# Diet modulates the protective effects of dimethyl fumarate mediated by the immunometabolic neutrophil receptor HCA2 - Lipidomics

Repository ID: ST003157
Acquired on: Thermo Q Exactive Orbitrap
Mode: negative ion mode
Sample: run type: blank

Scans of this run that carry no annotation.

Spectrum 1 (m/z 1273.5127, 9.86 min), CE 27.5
112.987 999
91.975 725
248.960 387
180.974 324
847.999 129
284.332 108
293.145 104

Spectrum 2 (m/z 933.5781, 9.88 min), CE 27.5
112.987 999
91.972 100
91.979 65

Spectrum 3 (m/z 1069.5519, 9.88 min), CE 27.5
112.987 999
180.974 119
91.973 115
248.961 68

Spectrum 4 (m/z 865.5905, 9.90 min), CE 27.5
112.987 999
91.977 163
474.812 43

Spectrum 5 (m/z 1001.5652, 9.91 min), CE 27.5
112.987 999
91.973 122
180.974 69
91.979 51

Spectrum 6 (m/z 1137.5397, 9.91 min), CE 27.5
112.987 999
91.974 278
248.960 140
180.974 123
485.749 61
341.253 51
439.152 49
324.913 48
433.048 45

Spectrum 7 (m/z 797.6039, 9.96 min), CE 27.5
288.293 999
241.218 374
737.584 60
466.294 51

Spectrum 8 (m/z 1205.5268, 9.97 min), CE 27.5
112.987 999
91.976 876
180.974 292
897.288 171
208.102 155
737.789 154
624.928 145
170.216 143
172.220 135

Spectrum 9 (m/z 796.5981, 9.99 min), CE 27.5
287.287 999
241.218 392
91.974 226
755.010 67
382.778 65
783.746 57
265.198 57

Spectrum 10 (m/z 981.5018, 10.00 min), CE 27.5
288.293 999
709.553 715
91.976 490
112.987 420
241.219 253
525.034 117
413.765 104
407.323 102
398.039 101
331.251 100
431.786 99
397.454 84
133.961 83

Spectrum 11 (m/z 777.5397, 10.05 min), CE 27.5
288.293 999
241.218 333
709.550 76
438.264 54

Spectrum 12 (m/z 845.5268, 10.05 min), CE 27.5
288.293 999
241.218 276
709.547 160
91.977 144
438.261 56

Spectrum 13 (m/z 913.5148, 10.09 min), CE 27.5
288.292 999
709.552 435
241.218 289
112.987 196
91.978 150
91.972 131
641.897 103
524.682 79
758.878 76

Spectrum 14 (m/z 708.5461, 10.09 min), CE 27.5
287.286 999
241.217 262
91.977 150
108.911 73
93.988 54
50.007 51

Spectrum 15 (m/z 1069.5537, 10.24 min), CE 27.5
112.987 999
91.976 518
180.974 228
248.960 142
140.116 114
114.951 111
123.993 107

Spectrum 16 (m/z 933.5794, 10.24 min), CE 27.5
112.987 999
91.978 322
91.972 164
889.282 132
491.867 124
611.518 124
197.043 115
836.206 113
313.711 112

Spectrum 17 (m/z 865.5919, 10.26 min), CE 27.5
112.987 999
91.976 680
686.318 146
600.310 145
691.393 138
193.016 138
115.867 128
116.048 122
337.348 120
139.080 119

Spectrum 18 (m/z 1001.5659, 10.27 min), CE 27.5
112.987 999
91.973 261
120.936 122
695.011 116
91.979 113
280.846 106
106.058 96

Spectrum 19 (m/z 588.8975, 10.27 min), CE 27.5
91.977 999
112.987 764
296.492 466
442.755 430
147.374 427
66.352 413
89.446 400

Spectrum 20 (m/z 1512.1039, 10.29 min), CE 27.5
1038.708 999
1037.715 702
987.701 332
744.434 291
200.838 290
184.302 285
506.235 262
116.215 240
266.856 240
157.468 240

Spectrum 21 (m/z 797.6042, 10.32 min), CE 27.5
288.292 999
241.218 319

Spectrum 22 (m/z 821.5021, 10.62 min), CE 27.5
821.502 999
273.162 594
91.977 418
339.332 111
112.977 94

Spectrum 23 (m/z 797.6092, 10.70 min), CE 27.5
288.293 999
241.218 342
91.976 142
737.585 66
558.684 42
250.040 40
317.274 40

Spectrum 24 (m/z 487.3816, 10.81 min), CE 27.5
487.379 999
91.977 15
132.992 10
92.899 10
91.973 10
234.090 10
330.099 9
148.964 9
86.012 8
158.811 8
94.046 8
54.971 7

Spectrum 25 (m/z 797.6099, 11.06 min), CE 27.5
288.293 999
241.218 360
91.973 186
91.979 124
250.821 75
786.478 72
753.558 68
86.960 66
173.084 64

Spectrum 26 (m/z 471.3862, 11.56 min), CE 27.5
471.385 999
91.975 14
292.151 10
93.003 7
194.980 7
50.931 6

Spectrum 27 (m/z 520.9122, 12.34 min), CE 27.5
112.987 999
91.974 981
398.053 732
190.235 542
73.927 522
91.979 504

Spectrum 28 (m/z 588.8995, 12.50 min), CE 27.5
91.975 999
90.310 508
90.836 400
57.205 393
68.159 385
88.628 369
243.133 368
116.463 367
93.805 357
64.912 336
55.750 329
115.527 314

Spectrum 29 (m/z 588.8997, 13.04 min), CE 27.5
91.975 999
112.987 551
484.433 454
197.182 416
244.115 382
91.129 374
553.309 370
50.004 281

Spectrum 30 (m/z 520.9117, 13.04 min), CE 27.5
91.975 999
414.137 497
261.305 404
124.991 353
85.036 327

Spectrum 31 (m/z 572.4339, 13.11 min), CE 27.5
572.432 999
233.155 32
91.973 17
91.978 14
287.013 11
220.054 10
91.885 9
287.044 9
108.038 8

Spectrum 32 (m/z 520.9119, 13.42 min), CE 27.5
91.974 999
112.987 681
91.979 561
365.218 508
136.020 446
60.075 410
69.922 407

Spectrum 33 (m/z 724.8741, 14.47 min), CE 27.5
91.974 999
248.960 645
112.987 563
711.345 476
434.516 403
609.796 378
384.687 376
302.697 373
407.103 354
518.726 340
63.944 322

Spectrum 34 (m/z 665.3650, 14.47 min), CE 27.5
619.358 999
91.976 981
621.373 864
354.215 331
448.142 330

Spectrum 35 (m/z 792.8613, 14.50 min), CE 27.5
91.974 999
91.979 610
382.351 568
86.002 486
97.008 481

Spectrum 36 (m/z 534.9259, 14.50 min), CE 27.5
91.974 999
112.987 763
78.106 510
81.011 383

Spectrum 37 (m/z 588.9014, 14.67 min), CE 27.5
91.976 999
112.987 370
366.900 316
344.275 293
79.108 283
82.095 278

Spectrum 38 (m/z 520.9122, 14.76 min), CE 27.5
91.975 999
131.999 366
311.931 352
239.837 348
112.988 343
314.993 334
321.077 319
71.067 271

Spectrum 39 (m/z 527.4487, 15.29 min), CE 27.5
527.447 999
91.976 60
58.608 35
62.210 23
104.739 20
95.680 19
181.442 19
76.178 18
67.698 17
68.760 17
69.650 16

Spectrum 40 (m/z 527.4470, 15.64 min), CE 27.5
527.447 999
527.611 7
527.281 6
527.316 6

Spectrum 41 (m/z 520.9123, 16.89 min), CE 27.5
112.987 999
91.973 761
91.978 621
470.293 538
471.794 486
215.057 476
120.872 430

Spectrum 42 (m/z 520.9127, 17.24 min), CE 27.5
91.975 999
112.987 725
284.309 382
315.194 363
211.056 352
303.017 323
192.964 318

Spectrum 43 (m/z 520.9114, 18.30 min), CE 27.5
91.974 999
112.987 879
165.206 470
232.214 406
444.147 405
276.198 373
86.009 371
327.243 370

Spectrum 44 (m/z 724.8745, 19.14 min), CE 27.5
91.972 999
91.978 755
112.987 432
221.164 413
63.082 334
52.986 332

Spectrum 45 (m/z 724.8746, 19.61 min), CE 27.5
91.975 999
571.431 326
401.451 260
130.323 248
86.259 243

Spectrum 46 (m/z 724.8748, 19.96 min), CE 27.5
91.975 999
576.752 334
68.077 229
64.030 211
55.044 207

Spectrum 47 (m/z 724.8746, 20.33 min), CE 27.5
91.978 999
91.972 516
402.116 351
163.945 304

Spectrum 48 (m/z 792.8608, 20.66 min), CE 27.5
248.961 999
112.987 709
91.976 572
742.523 418
159.113 369
565.655 352
180.974 316
651.923 300
196.236 294
62.064 261
63.922 235

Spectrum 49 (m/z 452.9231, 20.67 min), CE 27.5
112.987 999
91.976 244
180.973 189
400.157 126
387.088 103
94.993 101
224.056 100
115.892 92
130.895 91
55.022 76

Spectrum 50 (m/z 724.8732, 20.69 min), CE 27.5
91.975 999
112.987 471
90.108 244
163.083 244

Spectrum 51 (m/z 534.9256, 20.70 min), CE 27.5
91.976 999
112.987 487
463.253 359
96.030 343
254.171 329
161.912 320
172.179 315
96.016 301
51.048 252

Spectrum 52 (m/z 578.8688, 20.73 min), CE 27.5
91.974 999
102.958 868
141.073 590
575.410 552
170.010 528
395.088 526
527.151 515
179.175 469
467.794 468

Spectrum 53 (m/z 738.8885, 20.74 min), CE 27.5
91.973 999
91.978 713
112.987 607
341.385 533
336.731 522
58.933 428
56.077 379
52.938 342

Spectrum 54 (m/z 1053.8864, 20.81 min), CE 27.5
1053.888 999
91.973 172
826.690 62
315.345 56
117.104 55
428.251 51
632.278 50
256.240 49

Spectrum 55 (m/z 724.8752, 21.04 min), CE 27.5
91.973 999
91.978 582
214.981 473
307.265 458
70.100 457
112.987 440
310.956 420
300.170 410
60.928 362
84.120 358
294.919 357

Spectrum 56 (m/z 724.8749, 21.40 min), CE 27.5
91.973 999
197.853 371
134.976 346
178.009 292
158.846 276
121.061 258

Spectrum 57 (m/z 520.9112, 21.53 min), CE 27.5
112.987 999
91.977 967
228.759 508
91.972 431
115.116 427
239.845 417
103.985 380

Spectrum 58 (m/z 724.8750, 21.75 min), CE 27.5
91.973 999
112.987 485
336.695 381
340.803 380
180.973 375
292.355 352
685.936 352
111.026 337
306.765 336
90.979 326
185.201 309
134.158 308
292.318 301
61.918 285
62.927 268

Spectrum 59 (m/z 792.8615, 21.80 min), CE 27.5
91.973 999
91.979 499
777.562 370
272.284 347
63.968 300
79.951 297

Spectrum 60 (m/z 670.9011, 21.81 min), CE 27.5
91.975 999
437.682 309
288.370 301
95.355 293
419.200 280
166.259 271
94.373 262
280.376 259
103.404 234
103.397 227
75.554 225
95.489 223
63.802 208

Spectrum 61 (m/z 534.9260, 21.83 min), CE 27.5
91.974 999
203.654 454
277.462 453
70.698 450
86.388 392
78.777 380
100.893 368

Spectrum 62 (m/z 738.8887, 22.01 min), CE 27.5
91.976 999
248.962 395
112.987 394
227.744 285
517.239 276
529.619 246

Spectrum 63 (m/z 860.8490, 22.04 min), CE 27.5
248.960 999
112.987 858
316.946 573
346.882 531
636.467 504
91.977 497
70.889 453
330.376 425
72.048 423
701.750 418
302.818 399
68.057 394
165.837 392

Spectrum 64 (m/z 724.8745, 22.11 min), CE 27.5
112.987 999
91.979 868
91.973 806
466.339 573
405.447 538

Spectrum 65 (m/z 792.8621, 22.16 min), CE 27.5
91.975 999
112.988 697
248.963 316
252.728 285
354.089 283
131.083 267
140.893 265
59.907 234
60.026 218

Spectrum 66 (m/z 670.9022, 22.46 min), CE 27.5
91.977 999
189.158 520
121.024 512
425.298 498
299.123 471
91.971 470

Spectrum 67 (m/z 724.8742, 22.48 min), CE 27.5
91.973 999
112.987 679
248.962 530
346.742 443
447.422 400
114.929 311

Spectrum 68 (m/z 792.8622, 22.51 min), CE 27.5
91.974 999
112.987 571
248.960 543
418.674 274
729.779 271
142.184 267
582.663 267
380.944 263
333.941 229
126.980 221

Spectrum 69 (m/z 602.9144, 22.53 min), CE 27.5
112.987 999
91.978 937
91.973 859
384.943 516
388.196 501
138.990 450
57.917 413
111.025 412
84.004 390
62.996 370

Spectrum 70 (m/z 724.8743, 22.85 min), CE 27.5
91.978 999
248.962 987
112.988 929
436.532 678
239.297 639
567.951 635
516.269 623
68.956 530

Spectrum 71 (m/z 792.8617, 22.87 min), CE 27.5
91.977 999
248.960 601
112.987 353
218.940 246
486.269 244
161.988 235
256.073 218

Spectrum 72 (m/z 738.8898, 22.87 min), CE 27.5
91.978 999
91.972 927
344.049 679
451.105 624
248.962 571
124.148 496
154.114 467
66.007 408
56.004 391

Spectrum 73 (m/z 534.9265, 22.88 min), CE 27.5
91.974 999
104.609 558
119.714 512
276.173 507
61.258 429

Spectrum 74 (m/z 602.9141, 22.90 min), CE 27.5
91.974 999
112.987 673
291.914 459
356.113 391
441.193 376
195.029 369
317.244 369
525.550 346
56.933 310
